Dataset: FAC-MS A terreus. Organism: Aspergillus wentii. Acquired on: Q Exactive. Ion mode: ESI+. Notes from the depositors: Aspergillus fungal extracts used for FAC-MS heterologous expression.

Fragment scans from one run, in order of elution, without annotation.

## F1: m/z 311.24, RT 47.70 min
81.0703 [43]; 91.0545 [38]; 93.0701 [49]; 95.0858 [46]; 105.0700 [62]
119.0854 [60]; 121.1010 [49]; 133.1008 [100]; 147.1163 [39]; 161.1320 [64]
183.1163 [41]; 211.1476 [36]; 225.1631 [40]; 311.2359 [67]

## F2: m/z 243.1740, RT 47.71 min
81.0704 [6]; 83.0861 [4]; 95.0859 [6]; 173.0959 [100]; 174.0992 [11]
175.0813 [8]; 179.9904 [10]; 187.1115 [9]; 197.1320 [4]; 203.0761 [34]
215.1426 [4]; 225.1270 [4]; 225.1633 [5]; 243.1740 [87]

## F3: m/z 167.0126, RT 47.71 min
84.0118 [4]; 84.9601 [100]; 93.9844 [5]; 102.0221 [6]; 102.9704 [27]
102.9895 [4]; 107.0857 [3]; 111.0207 [5]; 120.9808 [6]; 121.1011 [2]
124.0868 [5]; 125.9861 [15]; 143.9965 [4]; 149.0230 [2]

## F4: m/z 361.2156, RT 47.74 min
81.0704 [60]; 95.0859 [73]; 171.1165 [73]; 209.1324 [73]; 221.1324 [55]
223.1479 [100]; 224.1558 [94]; 235.1478 [57]; 237.1635 [59]; 261.1633 [90]
275.1787 [66]; 276.1863 [86]; 301.2158 [76]; 361.2158 [72]

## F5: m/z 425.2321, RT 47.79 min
79.0547 [57]; 91.0546 [61]; 105.0701 [100]; 107.0493 [76]; 131.0490 [61]
133.0646 [85]; 157.1009 [58]; 159.1166 [58]; 171.1165 [85]; 183.1166 [59]
185.0957 [52]; 211.1477 [68]; 225.1634 [54]; 227.1790 [59]

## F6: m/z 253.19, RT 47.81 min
56.9655 [10]; 69.0704 [4]; 81.0703 [5]; 95.0858 [4]; 109.1013 [4]
183.1165 [100]; 184.1198 [11]; 189.0844 [4]; 191.1004 [13]; 197.1320 [12]
200.1058 [19]; 207.1162 [4]; 209.1109 [10]; 211.1475 [4]

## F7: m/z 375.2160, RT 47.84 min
81.0703 [74]; 83.0859 [60]; 95.0858 [70]; 157.1008 [56]; 159.1164 [72]
171.1164 [67]; 183.1164 [100]; 197.1320 [62]; 201.1268 [55]; 211.1476 [91]
223.1474 [57]; 225.1635 [59]; 251.1788 [84]; 253.1943 [84]

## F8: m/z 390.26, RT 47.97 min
71.0861 [7]; 105.0701 [4]; 147.0802 [4]; 149.0230 [100]; 223.1475 [3]
225.1633 [7]; 239.1789 [5]; 243.1738 [16]; 249.1633 [4]; 267.1737 [36]
268.1772 [6]; 285.1841 [48]; 286.1874 [8]; 359.0748 [5]

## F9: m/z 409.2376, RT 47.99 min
81.0704 [64]; 91.0546 [84]; 93.0702 [55]; 95.0858 [54]; 105.0701 [79]
133.0647 [82]; 171.1165 [70]; 183.1166 [75]; 197.1322 [69]; 223.1478 [56]
242.1661 [81]; 243.1737 [55]; 267.1739 [78]; 307.1660 [100]

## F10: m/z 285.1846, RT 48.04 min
171.0801 [55]; 185.0958 [14]; 187.1114 [15]; 197.0957 [35]; 211.1114 [11]
215.1063 [18]; 215.1427 [14]; 225.1633 [10]; 241.1582 [38]; 243.1739 [41]
257.1895 [10]; 267.1738 [100]; 268.1772 [20]; 285.1843 [59]

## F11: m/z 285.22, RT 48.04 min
171.0800 [52]; 185.0958 [12]; 187.1114 [13]; 197.0957 [31]; 211.1113 [10]
215.1062 [17]; 215.1425 [14]; 225.1270 [9]; 225.1634 [11]; 241.1581 [36]
243.1738 [43]; 257.1894 [10]; 267.1737 [100]; 268.1770 [20]

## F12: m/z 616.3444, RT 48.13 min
57.0706 [3]; 67.0549 [3]; 71.0861 [3]; 81.0704 [5]; 83.0860 [3]
95.0859 [6]; 109.1013 [4]; 123.1167 [3]; 188.0913 [7]; 193.0488 [3]
220.0365 [24]; 257.2465 [6]; 313.2727 [100]; 314.2763 [16]

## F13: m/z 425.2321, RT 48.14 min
79.0547 [76]; 81.0704 [100]; 91.0546 [65]; 93.0702 [51]; 95.0858 [63]
105.0701 [86]; 107.0493 [58]; 107.0856 [57]; 133.0647 [60]; 157.1009 [54]
159.1165 [51]; 171.1165 [69]; 227.1791 [48]; 241.1580 [61]

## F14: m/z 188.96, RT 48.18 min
106.9048 [99]; 125.0963 [1]; 147.0499 [1]; 147.9309 [100]; 148.9342 [1]
149.0232 [30]; 165.9416 [2]; 173.0834 [1]; 188.9574 [4]

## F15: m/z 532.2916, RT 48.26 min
72.0814 [37]; 120.0809 [65]; 159.0915 [100]; 171.1490 [37]; 175.0864 [29]
187.0865 [16]; 199.1439 [32]; 213.1384 [18]; 219.1488 [19]; 241.1332 [32]
258.1598 [98]; 286.1545 [54]; 306.1595 [31]; 334.1538 [49]

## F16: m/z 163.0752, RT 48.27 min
57.0706 [17]; 82.0143 [68]; 83.0860 [7]; 89.0601 [43]; 100.0247 [100]
105.0337 [94]; 106.0371 [5]; 107.0705 [7]; 107.0858 [5]; 117.0699 [4]
118.0350 [8]; 123.0403 [11]; 145.0645 [8]; 163.0751 [56]

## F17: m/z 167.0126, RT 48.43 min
84.0118 [5]; 84.9602 [100]; 93.9845 [6]; 102.0222 [7]; 102.9705 [27]
102.9896 [6]; 107.0857 [4]; 111.0207 [6]; 120.9809 [7]; 121.1012 [3]
124.0870 [7]; 125.9862 [17]; 143.9966 [4]; 149.0231 [3]

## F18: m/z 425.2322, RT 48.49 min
79.0547 [54]; 91.0546 [74]; 105.0701 [94]; 107.0493 [70]; 107.0857 [53]
133.0646 [55]; 159.1166 [58]; 167.0255 [77]; 171.1165 [53]; 183.1166 [66]
197.1322 [66]; 211.1477 [70]; 225.1633 [58]; 239.1425 [100]

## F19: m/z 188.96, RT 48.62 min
106.9047 [100]; 147.0502 [1]; 147.9308 [96]; 148.9341 [1]; 149.0231 [24]
165.9414 [2]; 173.0834 [1]; 188.9574 [3]

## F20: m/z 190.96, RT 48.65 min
59.0499 [7]; 82.0143 [2]; 100.0246 [3]; 105.9632 [2]; 106.9047 [2]
108.9044 [100]; 110.0088 [18]; 128.0191 [25]; 149.0231 [62]; 149.9305 [92]
150.0264 [8]; 151.0350 [3]; 167.9410 [2]; 190.9570 [3]

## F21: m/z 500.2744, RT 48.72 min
81.0704 [4]; 120.9662 [18]; 176.9924 [8]; 184.0732 [4]; 195.0027 [16]
314.2767 [6]; 337.2726 [27]; 338.2756 [6]; 359.2547 [6]; 377.2654 [9]
439.2222 [25]; 440.2274 [7]; 457.2324 [100]; 458.2356 [18]

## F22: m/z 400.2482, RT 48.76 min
199.1116 [5]; 241.1949 [4]; 269.1898 [25]; 270.1936 [3]; 297.0390 [6]
310.2161 [33]; 311.2191 [5]; 323.1975 [20]; 339.1920 [12]; 340.1960 [7]
341.2082 [15]; 367.1165 [4]; 370.2374 [3]; 400.2482 [100]

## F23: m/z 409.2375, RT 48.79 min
69.0705 [60]; 79.0548 [53]; 91.0547 [88]; 93.0702 [56]; 105.0702 [87]
107.0857 [59]; 133.0647 [52]; 171.1167 [82]; 173.1323 [64]; 184.0732 [100]
209.1324 [59]; 211.1481 [87]; 223.1478 [65]; 225.1636 [90]

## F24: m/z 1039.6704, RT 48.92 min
86.0969 [8]; 104.1072 [78]; 105.1106 [2]; 124.9998 [2]; 184.0730 [100]
185.0764 [3]; 258.1096 [2]; 337.2719 [2]; 502.3284 [11]; 503.3317 [2]
520.3389 [16]; 521.3420 [3]

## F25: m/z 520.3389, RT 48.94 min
60.0815 [3]; 86.0969 [11]; 104.1072 [68]; 105.1105 [2]; 124.9998 [3]
184.0730 [100]; 185.0765 [4]; 258.1098 [1]; 337.2726 [1]; 502.3285 [3]
520.3389 [3]

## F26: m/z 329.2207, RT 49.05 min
91.0546 [3]; 98.9844 [5]; 149.0230 [1]; 157.0645 [2]; 199.1113 [10]
200.1148 [1]; 213.1269 [3]; 227.1425 [4]; 241.1580 [1]; 269.1892 [100]
270.1926 [19]

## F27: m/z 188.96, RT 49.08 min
69.0341 [1]; 106.9047 [100]; 125.0961 [2]; 143.0852 [1]; 147.0501 [2]
147.9308 [97]; 148.9341 [1]; 149.0230 [39]; 153.0908 [1]; 165.9413 [3]
173.0831 [2]; 188.9572 [2]

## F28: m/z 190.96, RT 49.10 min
59.0499 [8]; 100.0246 [2]; 106.9047 [2]; 108.9043 [100]; 110.0088 [13]
128.0191 [19]; 145.1008 [2]; 149.0231 [64]; 149.9305 [93]; 150.0264 [8]
167.9409 [2]; 173.0957 [2]; 174.0546 [2]; 190.9567 [2]

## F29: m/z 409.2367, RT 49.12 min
69.0705 [94]; 79.0548 [78]; 81.0704 [100]; 91.0546 [90]; 93.0702 [68]
95.0858 [87]; 105.0700 [90]; 119.0491 [85]; 133.0646 [81]; 171.1165 [72]
183.1165 [81]; 225.1633 [87]; 267.1737 [70]; 285.1840 [78]

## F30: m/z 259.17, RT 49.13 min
147.0325 [7]; 154.9413 [13]; 172.9518 [13]; 173.0481 [16]; 187.0750 [11]
188.0783 [26]; 189.0905 [100]; 190.0938 [10]; 191.0585 [40]; 203.0591 [7]
212.0644 [12]; 219.0535 [38]; 241.1581 [7]; 259.1686 [25]

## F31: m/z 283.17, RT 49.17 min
81.0704 [17]; 95.0858 [20]; 195.1165 [16]; 209.1321 [14]; 213.0907 [19]
213.1268 [16]; 223.1477 [13]; 225.1269 [15]; 237.1634 [13]; 255.1739 [23]
255.2101 [16]; 265.1581 [23]; 265.1943 [21]; 283.1687 [100]

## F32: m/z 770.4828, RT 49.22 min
184.0730 [2]; 253.1945 [1]; 271.2050 [2]; 281.1893 [5]; 299.1999 [100]
300.2032 [14]; 359.2204 [22]; 360.2239 [3]; 395.2401 [2]; 399.2134 [1]

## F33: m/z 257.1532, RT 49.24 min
69.0705 [1]; 81.0704 [2]; 83.0860 [3]; 95.0859 [2]; 109.1013 [1]
159.0801 [2]; 187.0750 [100]; 188.0783 [11]; 197.1326 [1]; 201.0907 [5]
239.1425 [3]; 239.1789 [1]; 257.1531 [11]

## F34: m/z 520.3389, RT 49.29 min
60.0815 [3]; 86.0969 [11]; 104.1072 [72]; 105.1105 [3]; 124.9998 [3]
184.0730 [100]; 185.0764 [4]; 258.1094 [1]; 337.2723 [2]; 502.3282 [2]

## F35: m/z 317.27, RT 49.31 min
69.0705 [2]; 83.0860 [3]; 95.0858 [2]; 173.0594 [4]; 205.1219 [3]
215.1062 [100]; 215.1412 [3]; 216.1095 [14]; 229.1218 [8]; 243.1375 [4]
257.1894 [2]; 285.1841 [18]; 286.1876 [4]; 299.1999 [3]

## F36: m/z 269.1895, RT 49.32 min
98.9756 [19]; 109.1013 [6]; 116.9860 [14]; 157.0645 [9]; 173.0901 [7]
178.0821 [11]; 187.0876 [35]; 196.0928 [83]; 199.1113 [39]; 205.0981 [28]
213.1269 [12]; 227.1425 [11]; 228.2317 [7]; 269.1894 [100]

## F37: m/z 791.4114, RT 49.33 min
59.0499 [14]; 86.0969 [7]; 95.0860 [8]; 104.1072 [3]; 184.0731 [74]
209.0444 [7]; 269.1895 [4]; 291.7793 [4]; 293.2107 [4]; 299.2000 [44]
300.2039 [7]; 359.2217 [7]; 415.1879 [100]; 416.1911 [15]

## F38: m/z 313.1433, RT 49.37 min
81.0703 [2]; 91.0545 [100]; 92.0579 [6]; 95.0858 [2]; 111.0805 [2]
119.0855 [3]; 149.0230 [43]; 150.0264 [3]; 173.1320 [5]; 201.1269 [2]
225.1268 [4]; 267.1735 [9]; 268.1772 [2]; 269.1891 [6]

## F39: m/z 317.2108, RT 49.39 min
83.0860 [2]; 147.0801 [2]; 173.0594 [4]; 187.0750 [2]; 197.0957 [2]
205.1218 [3]; 215.1062 [100]; 216.1094 [13]; 229.1218 [8]; 243.1375 [3]
257.1893 [2]; 267.1736 [1]; 285.1841 [19]; 286.1875 [4]

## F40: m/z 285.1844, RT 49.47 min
147.0802 [2]; 173.0594 [7]; 187.0750 [4]; 187.1115 [2]; 197.0957 [3]
200.0829 [2]; 205.1220 [2]; 215.1062 [100]; 216.1095 [13]; 229.1219 [10]
243.1376 [4]; 257.1896 [2]; 267.1738 [3]; 285.1842 [19]

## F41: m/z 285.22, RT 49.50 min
147.0800 [2]; 159.1164 [3]; 173.0593 [6]; 187.0748 [4]; 197.0955 [3]
200.0827 [2]; 205.1218 [2]; 215.1061 [100]; 216.1094 [14]; 229.1217 [10]
243.1374 [4]; 267.1736 [4]; 267.2098 [3]; 285.2199 [3]

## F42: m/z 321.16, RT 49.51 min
105.0700 [2]; 119.0855 [3]; 173.0957 [43]; 174.0990 [5]; 187.1114 [4]
215.1425 [13]; 216.1460 [2]; 233.0722 [7]; 243.1737 [100]; 243.2092 [5]
244.1771 [17]; 267.1737 [3]; 285.2204 [2]; 303.1502 [6]

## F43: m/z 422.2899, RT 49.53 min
81.0704 [3]; 95.0859 [2]; 107.0857 [2]; 109.1013 [3]; 118.0651 [4]
119.0855 [2]; 121.1011 [4]; 135.0802 [3]; 180.0652 [14]; 281.1891 [5]
299.1999 [100]; 300.2034 [18]; 359.2200 [4]; 404.2227 [2]

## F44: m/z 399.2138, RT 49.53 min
57.0706 [3]; 69.0704 [2]; 81.0703 [3]; 83.0860 [2]; 95.0858 [3]
107.0856 [2]; 109.1014 [2]; 121.1012 [2]; 293.1864 [3]; 296.2939 [100]
297.2974 [13]; 339.1916 [19]; 340.1953 [5]; 399.2133 [61]

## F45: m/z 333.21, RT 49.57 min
149.0594 [63]; 150.0626 [13]; 209.0704 [6]; 215.1061 [15]; 253.1579 [46]
254.1613 [8]; 257.1528 [10]; 268.1814 [100]; 269.1847 [20]; 284.1762 [6]
285.1014 [20]; 286.1092 [8]; 302.1040 [10]; 317.1273 [32]

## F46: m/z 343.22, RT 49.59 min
81.0703 [13]; 95.0858 [7]; 104.0708 [2]; 105.0336 [2]; 109.1012 [3]
163.0749 [4]; 240.2316 [5]; 241.1580 [3]; 269.1891 [3]; 283.0594 [3]
311.0540 [100]; 312.0574 [19]; 327.0766 [4]; 343.2229 [31]

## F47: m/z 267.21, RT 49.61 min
98.9843 [8]; 183.1162 [5]; 190.0638 [6]; 197.0955 [48]; 197.1318 [19]
198.0983 [5]; 211.1110 [12]; 211.1474 [10]; 225.1266 [6]; 225.1630 [5]
226.1346 [9]; 239.1422 [7]; 253.1577 [100]; 267.2097 [19]

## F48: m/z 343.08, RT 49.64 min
81.0703 [8]; 95.0858 [5]; 105.0337 [2]; 109.1012 [2]; 123.1167 [2]
163.0749 [2]; 240.2316 [4]; 241.1580 [2]; 269.1893 [2]; 283.0594 [3]
283.2050 [3]; 311.0540 [100]; 312.0573 [15]; 327.0768 [2]

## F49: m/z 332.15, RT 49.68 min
105.0336 [5]; 149.0593 [100]; 150.0626 [8]; 215.1062 [8]; 239.1424 [1]
253.1580 [22]; 257.1529 [1]; 267.1736 [2]; 268.1814 [53]; 269.1528 [2]
284.1762 [3]

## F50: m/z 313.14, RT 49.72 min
81.0704 [2]; 91.0546 [100]; 92.0580 [6]; 95.0859 [2]; 119.0856 [3]
149.0231 [42]; 150.0264 [3]; 173.1323 [4]; 199.1115 [2]; 201.1272 [2]
267.1739 [2]; 269.1894 [21]; 295.1323 [3]; 313.1426 [24]

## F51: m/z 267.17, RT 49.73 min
98.9845 [8]; 169.1009 [6]; 183.1166 [5]; 192.0916 [4]; 197.0958 [17]
197.1322 [25]; 211.1114 [7]; 211.1477 [12]; 225.1271 [5]; 225.1634 [4]
226.1348 [9]; 239.1426 [6]; 253.1581 [100]; 267.1738 [34]

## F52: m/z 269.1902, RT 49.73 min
157.0646 [9]; 171.0802 [5]; 199.1114 [36]; 200.1148 [5]; 213.1270 [15]
215.1428 [3]; 226.1351 [3]; 227.1428 [11]; 228.2318 [6]; 241.1583 [3]
253.1582 [24]; 254.1615 [11]; 267.1740 [3]; 269.1893 [100]

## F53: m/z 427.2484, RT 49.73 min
81.0704 [100]; 91.0547 [74]; 93.0703 [60]; 95.0860 [65]; 105.0701 [66]
107.0858 [50]; 119.0492 [55]; 119.0856 [62]; 133.0647 [74]; 147.0803 [73]
171.1167 [49]; 211.1478 [52]; 225.1635 [62]; 253.1582 [49]

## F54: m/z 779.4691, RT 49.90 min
60.0815 [1]; 86.0968 [5]; 124.9995 [1]; 184.0729 [57]; 185.0764 [2]
341.2070 [3]; 383.2179 [2]; 401.2291 [100]; 402.2327 [15]

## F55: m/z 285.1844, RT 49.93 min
147.0802 [2]; 169.1011 [2]; 173.0596 [6]; 187.0751 [3]; 187.1116 [2]
197.0958 [3]; 205.1221 [2]; 215.1064 [100]; 216.1097 [13]; 229.1221 [10]
243.1377 [4]; 257.1898 [2]; 267.1740 [3]; 285.1845 [23]

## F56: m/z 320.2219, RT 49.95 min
95.0859 [2]; 109.1013 [2]; 173.0959 [2]; 213.1633 [100]; 214.1666 [14]
216.1096 [3]; 217.1127 [4]; 243.1739 [6]; 257.1894 [77]; 258.1927 [14]
280.0277 [4]; 285.1843 [5]; 298.0381 [2]; 301.2156 [2]

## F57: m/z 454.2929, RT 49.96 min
57.0706 [2]; 62.0607 [9]; 67.0549 [2]; 69.0705 [3]; 71.0861 [2]
81.0704 [7]; 83.0860 [3]; 95.0859 [8]; 97.1015 [3]; 109.1013 [4]
155.0102 [11]; 282.2787 [8]; 313.2729 [100]; 314.2763 [18]

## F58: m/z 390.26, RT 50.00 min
105.0701 [4]; 149.0231 [55]; 173.0595 [4]; 205.1220 [4]; 215.1062 [100]
216.1096 [12]; 223.1476 [4]; 225.1635 [4]; 229.1219 [5]; 236.1554 [4]
241.1581 [6]; 267.1736 [5]; 285.1842 [51]; 286.1876 [9]

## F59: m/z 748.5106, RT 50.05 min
62.0607 [8]; 67.0549 [2]; 81.0703 [3]; 83.0861 [2]; 86.0969 [2]
95.0859 [3]; 109.1013 [3]; 155.0101 [6]; 184.0731 [18]; 216.0628 [2]
282.2786 [5]; 313.2728 [100]; 314.2762 [13]; 393.2395 [3]

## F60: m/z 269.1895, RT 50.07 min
83.0860 [2]; 157.0645 [7]; 171.0801 [5]; 185.0958 [2]; 199.1114 [36]
200.1147 [5]; 213.1270 [12]; 215.1430 [3]; 227.1426 [9]; 228.2317 [5]
241.1584 [2]; 253.1582 [4]; 254.1617 [2]; 269.1894 [100]
